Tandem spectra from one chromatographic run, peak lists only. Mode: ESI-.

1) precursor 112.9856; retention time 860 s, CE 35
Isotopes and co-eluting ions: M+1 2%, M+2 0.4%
strong (>30%): 68.995
weak (<5%): 112.985

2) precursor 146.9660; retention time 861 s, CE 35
strong (>30%): 61.988
weak (<5%): 144.996 119.017 94.980 87.009 85.029 76.970 66.010

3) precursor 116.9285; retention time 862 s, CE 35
strong (>30%): 116.928 99.925
weak (<5%): 89.014 75.008 73.029 59.014

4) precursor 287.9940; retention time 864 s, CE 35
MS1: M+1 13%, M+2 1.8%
strong (>30%): 59.013
medium (5-30%): 228.973 204.973 60.017
weak (<5%): 203.972 144.952 143.952 61.988

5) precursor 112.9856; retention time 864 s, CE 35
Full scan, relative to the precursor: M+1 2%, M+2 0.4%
strong (>30%): 68.995
weak (<5%): 112.985

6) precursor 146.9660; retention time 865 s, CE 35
strong (>30%): 61.988
weak (<5%): 144.996 119.017 94.980 85.029 76.970 66.009 59.013 57.975

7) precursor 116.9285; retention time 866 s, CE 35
strong (>30%): 116.928 99.925
weak (<5%): 89.014 75.008 73.029 59.014

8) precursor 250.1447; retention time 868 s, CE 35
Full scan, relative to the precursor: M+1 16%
strong (>30%): 250.144
weak (<5%): 235.122 234.113 232.925 214.914 200.764 160.169 160.051 144.005 108.930 78.913 61.988

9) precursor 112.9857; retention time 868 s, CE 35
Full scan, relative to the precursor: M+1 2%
strong (>30%): 68.995
weak (<5%): 112.985

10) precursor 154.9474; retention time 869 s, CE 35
strong (>30%): 59.014
weak (<5%): 154.947 94.980 76.970

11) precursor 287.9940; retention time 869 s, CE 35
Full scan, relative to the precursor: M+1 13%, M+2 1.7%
strong (>30%): 59.014
medium (5-30%): 228.974 204.973 60.017
weak (<5%): 229.981 229.962 203.973 186.963 144.952 143.952 126.941 61.988

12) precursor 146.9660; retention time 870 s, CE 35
strong (>30%): 61.988
weak (<5%): 144.996 94.980 87.008 85.029 76.970 66.010 59.013 57.975

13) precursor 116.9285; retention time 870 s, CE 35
strong (>30%): 116.928 99.925
weak (<5%): 89.014 75.008 73.029 59.014

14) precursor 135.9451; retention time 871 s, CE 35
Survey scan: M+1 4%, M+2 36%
strong (>30%): 109.942
medium (5-30%): 135.945
weak (<5%): 65.998 61.988

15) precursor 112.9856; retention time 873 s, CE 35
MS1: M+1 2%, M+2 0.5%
strong (>30%): 68.995
weak (<5%): 112.985

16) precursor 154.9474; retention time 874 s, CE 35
strong (>30%): 59.013
weak (<5%): 154.947 94.980 76.970

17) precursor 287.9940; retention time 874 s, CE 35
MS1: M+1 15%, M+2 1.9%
strong (>30%): 59.013
medium (5-30%): 228.974 204.973 60.017
weak (<5%): 227.973 203.972 161.962 144.952 143.951 61.988

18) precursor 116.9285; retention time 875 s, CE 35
strong (>30%): 116.928 99.925
weak (<5%): 89.014 75.008 73.029 59.013

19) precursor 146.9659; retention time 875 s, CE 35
strong (>30%): 61.988
weak (<5%): 144.996 94.980 85.029 76.970 66.010 59.014 57.975

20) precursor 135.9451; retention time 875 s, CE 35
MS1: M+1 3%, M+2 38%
strong (>30%): 109.942
medium (5-30%): 135.945
weak (<5%): 93.034 92.050 61.988

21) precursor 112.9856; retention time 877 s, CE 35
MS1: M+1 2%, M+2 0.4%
strong (>30%): 68.995
weak (<5%): 112.985

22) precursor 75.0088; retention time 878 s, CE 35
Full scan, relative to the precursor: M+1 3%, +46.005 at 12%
strong (>30%): 75.008
medium (5-30%): 59.017 55.324 50.715

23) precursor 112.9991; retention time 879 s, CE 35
strong (>30%): 68.995

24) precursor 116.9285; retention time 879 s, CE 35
strong (>30%): 116.928 99.926
weak (<5%): 89.014 75.009 73.029 59.014

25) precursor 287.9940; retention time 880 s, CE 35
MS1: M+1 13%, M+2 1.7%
strong (>30%): 59.014
medium (5-30%): 228.974 204.973 60.017
weak (<5%): 229.981 227.973 203.973 186.962 144.952 143.952 61.988

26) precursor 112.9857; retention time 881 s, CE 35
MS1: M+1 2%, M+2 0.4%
strong (>30%): 68.995
weak (<5%): 112.985

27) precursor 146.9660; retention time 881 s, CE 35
strong (>30%): 61.988
weak (<5%): 144.996 119.017 94.980 87.009 85.029 76.970 66.009 59.014 57.975

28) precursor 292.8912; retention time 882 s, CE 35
strong (>30%): 274.880 236.105 232.924 221.154 220.146 214.914
medium (5-30%): 292.891 193.159 192.115 136.089
weak (<5%): 249.185 232.984 218.094 205.123 177.092 164.084 96.960 71.014 61.988

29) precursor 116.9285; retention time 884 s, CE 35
strong (>30%): 116.928 99.926
weak (<5%): 89.014 75.009 73.029 59.014

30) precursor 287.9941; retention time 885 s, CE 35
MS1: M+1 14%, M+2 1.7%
strong (>30%): 59.014
medium (5-30%): 228.974 204.974 60.017
weak (<5%): 229.981 227.973 203.973 186.962 144.952 143.951 61.988

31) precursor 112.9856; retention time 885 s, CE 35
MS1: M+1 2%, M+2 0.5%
strong (>30%): 68.995
weak (<5%): 112.985

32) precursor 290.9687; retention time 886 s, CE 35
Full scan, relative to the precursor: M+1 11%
strong (>30%): 61.988
medium (5-30%): 232.924 142.944 79.957 59.014
weak (<5%): 244.974 236.211 224.893 214.914 184.955 100.933 60.017

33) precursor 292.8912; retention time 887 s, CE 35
strong (>30%): 274.880 236.105 232.924 221.154 220.146 214.914
medium (5-30%): 292.891 205.123 193.160 192.115 136.089
weak (<5%): 249.186 232.984 218.094 177.092 166.993 148.052 96.960 71.014 61.988

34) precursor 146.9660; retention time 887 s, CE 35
strong (>30%): 61.988
weak (<5%): 144.996 94.980 85.029 76.970 66.010 59.014 57.975

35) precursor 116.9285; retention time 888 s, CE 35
strong (>30%): 116.928 99.925
weak (<5%): 89.014 75.008 73.029 59.014

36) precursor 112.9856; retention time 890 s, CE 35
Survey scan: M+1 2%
strong (>30%): 68.996
weak (<5%): 112.985

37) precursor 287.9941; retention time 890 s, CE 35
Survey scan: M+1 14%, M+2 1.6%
strong (>30%): 59.014
medium (5-30%): 228.974 204.973 60.017
weak (<5%): 229.982 227.973 203.972 162.962 144.952 143.952 61.988

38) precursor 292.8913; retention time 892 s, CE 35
strong (>30%): 274.880 236.105 232.924 221.154 220.146 214.914
medium (5-30%): 292.891 193.159 192.115 136.089
weak (<5%): 249.185 232.984 218.094 205.123 177.092 96.960 79.957 71.014 61.988 59.014

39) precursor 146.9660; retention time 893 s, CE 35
strong (>30%): 61.988
weak (<5%): 144.996 119.017 94.980 87.008 85.029 76.970 66.009 59.014 57.975

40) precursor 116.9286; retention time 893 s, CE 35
strong (>30%): 116.928 99.925
weak (<5%): 75.008 73.029 59.014

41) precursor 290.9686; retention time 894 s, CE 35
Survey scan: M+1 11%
strong (>30%): 61.988
medium (5-30%): 232.924 142.944 79.957 59.014
weak (<5%): 278.325 214.913 184.954 100.933 60.017

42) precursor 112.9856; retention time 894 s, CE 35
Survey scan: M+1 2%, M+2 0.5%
strong (>30%): 68.995
weak (<5%): 112.985

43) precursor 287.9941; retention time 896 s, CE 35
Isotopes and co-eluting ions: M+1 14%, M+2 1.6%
strong (>30%): 59.014
medium (5-30%): 228.974 204.973 60.017
weak (<5%): 229.981 227.973 203.972 144.952 143.952 61.988

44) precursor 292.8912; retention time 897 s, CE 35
strong (>30%): 274.880 236.105 232.924 221.154 220.146 214.913
medium (5-30%): 292.891 193.159 192.115 136.089
weak (<5%): 249.185 232.984 230.985 218.094 205.123 177.092 164.084 96.960 71.013 61.988

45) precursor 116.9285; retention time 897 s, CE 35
strong (>30%): 116.928 99.925
weak (<5%): 89.014 75.008 73.029 59.014

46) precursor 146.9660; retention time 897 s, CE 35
strong (>30%): 61.988
weak (<5%): 144.996 119.017 94.980 87.009 85.029 76.970 66.010 59.014 57.975

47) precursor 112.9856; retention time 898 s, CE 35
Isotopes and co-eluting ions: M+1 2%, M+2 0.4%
strong (>30%): 68.995
weak (<5%): 112.985

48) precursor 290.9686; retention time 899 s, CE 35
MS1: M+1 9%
strong (>30%): 61.988
medium (5-30%): 232.924 142.944 79.957 59.014
weak (<5%): 254.906 214.914 184.955

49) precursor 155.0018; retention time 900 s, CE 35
strong (>30%): 153.494 148.372 137.734 112.899 86.261 85.453 69.685 50.715

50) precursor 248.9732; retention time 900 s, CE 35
strong (>30%): 235.431 206.360 178.288 123.314 119.001 118.546 100.881 88.767 78.164 61.314

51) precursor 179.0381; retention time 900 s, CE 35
strong (>30%): 145.179 105.875 98.086 60.985

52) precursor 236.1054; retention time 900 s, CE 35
strong (>30%): 178.292
medium (5-30%): 222.273 217.580 161.247 135.161 109.832 104.896 97.174 81.829 71.746 66.560 56.441

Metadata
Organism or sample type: Homo sapiens
MS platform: Thermo Orbitrap Fusion Lumos Tribrid
Material: pre-infusion CD19 CAR-T cells
Method: HILIC negative mode
Clinical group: leukemia
Sample: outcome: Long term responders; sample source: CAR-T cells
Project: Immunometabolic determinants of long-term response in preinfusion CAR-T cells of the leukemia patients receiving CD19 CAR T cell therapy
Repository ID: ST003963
